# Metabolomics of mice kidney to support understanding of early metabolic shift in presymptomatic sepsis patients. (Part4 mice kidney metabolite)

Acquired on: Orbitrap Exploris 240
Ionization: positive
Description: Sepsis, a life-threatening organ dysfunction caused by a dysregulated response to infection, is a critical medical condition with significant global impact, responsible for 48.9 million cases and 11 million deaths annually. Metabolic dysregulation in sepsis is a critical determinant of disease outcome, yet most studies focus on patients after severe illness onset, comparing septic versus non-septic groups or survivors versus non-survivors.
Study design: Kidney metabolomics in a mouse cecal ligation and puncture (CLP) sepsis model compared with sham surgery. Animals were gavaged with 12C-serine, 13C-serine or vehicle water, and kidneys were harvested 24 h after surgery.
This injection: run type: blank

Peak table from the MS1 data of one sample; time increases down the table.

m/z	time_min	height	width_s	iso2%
181.951	1.34	3.5e4	17	-
97.966	1.34	3.3e4	12	-
136.953	1.35	7.7e4	20	-
484.828	1.35	6.3e4	13	-
363.790	1.35	4.6e4	13	-
463.809	1.35	3.7e4	13	-
73.969	1.37	4.1e5	60	-
176.972	1.37	2.2e5	242	-
115.036	1.37	1.1e5	2	-
68.130	1.38	2.9e5	3	-
114.091	1.38	2.4e5	84	-
193.151	1.38	1.3e5	3	-
158.962	1.38	1.3e5	5	-
418.811	1.38	7.6e4	17	-
85.028	1.39	3.8e5	3	-
203.086	1.39	3.2e5	3	-
66.116	1.39	2.6e5	3	-
66.115	1.39	2.3e5	3	-
68.129	1.39	1.9e5	3	-
294.884	1.39	9.4e4	5	-
146.937	1.39	9.0e4	10	-
88.076	1.41	3.0e5	6	-
119.959	1.41	2.2e5	5	-
118.943	1.41	1.6e5	44	-
257.248	1.41	1.4e5	280	-
400.801	1.41	1.3e5	52	-
114.066	1.41	1.3e5	7	-
159.946	1.41	1.0e5	7	-
281.899	1.41	1.0e5	169	-
252.897	1.41	9.5e4	44	-
313.310	1.42	1.4e5	322	-
182.102	1.44	1.2e5	3	-
165.076	1.44	7.9e4	3	-
252.144	1.46	9.9e4	4	-
277.093	1.47	7.8e4	2	-
88.076	1.49	2.3e5	24	-
115.087	1.50	3.5e5	3	-
138.055	1.50	4.8e4	4	-
111.055	1.52	7.2e4	3	-
136.953	1.52	6.2e4	23	-
165.076	1.54	8.2e4	5	-
195.088	1.54	4.5e4	4	-
280.905	1.54	3.7e4	10	-
162.956	1.55	5.3e5	4	-
462.825	1.55	3.7e5	7	-
114.066	1.55	3.3e5	4	-
252.144	1.55	3.1e5	4	-
163.940	1.55	2.1e5	5	-
177.956	1.55	2.1e5	33	-
480.836	1.55	1.6e5	4	-
134.961	1.55	1.6e5	28	-
90.971	1.55	1.4e5	151	-
484.828	1.55	1.3e5	29	-
119.959	1.55	1.2e5	21	-
127.050	1.55	1.2e5	3	-
463.809	1.55	1.1e5	4	-
112.050	1.55	1.1e5	3	-
470.812	1.55	9.8e4	6	-
132.077	1.55	9.7e4	2	-
460.830	1.55	9.2e4	7	-
482.835	1.55	8.5e4	6	-
72.961	1.55	8.1e4	30	-
144.102	1.55	7.8e4	4	-
467.801	1.55	7.5e4	24	-
181.951	1.55	7.5e4	6	-
322.879	1.55	7.2e4	32	-
481.818	1.55	7.0e4	4	-
363.790	1.55	6.5e4	154	-
94.065	1.55	6.5e4	4	-
464.826	1.55	6.3e4	4	-
180.967	1.55	6.2e4	7	-
148.097	1.55	6.1e4	156	-
279.884	1.55	5.3e4	3	-
488.822	1.55	5.3e4	10	-
461.830	1.55	5.1e4	7	-
471.796	1.55	4.7e4	3	-
152.071	1.55	4.7e4	153	-
281.876	1.55	4.4e4	9	-
445.798	1.55	4.0e4	4	-
309.871	1.55	3.9e4	4	-
217.082	1.55	3.7e4	4	-
160.961	1.55	3.6e4	4	-
74.096	1.56	2.8e5	18	-
172.992	1.56	1.8e5	29	-
144.997	1.56	4.1e4	23	-
154.982	1.56	4.0e4	27	-
103.050	1.60	4.8e4	16	-
277.093	1.61	9.5e4	4	-
365.106	1.62	5.5e4	4	-
74.096	1.65	2.7e5	4	-
90.091	1.65	5.0e4	14	-
96.982	1.66	6.5e4	154	-
127.073	1.75	2.2e5	4	-
203.150	1.76	8.8e4	4	-
173.092	1.79	3.7e4	4	-
205.217	1.81	5.5e4	2	-
203.223	1.82	6.1e4	157	-
253.130	1.82	5.9e4	3	-
104.107	1.83	7.5e4	4	-
218.011	1.83	3.9e4	3	-
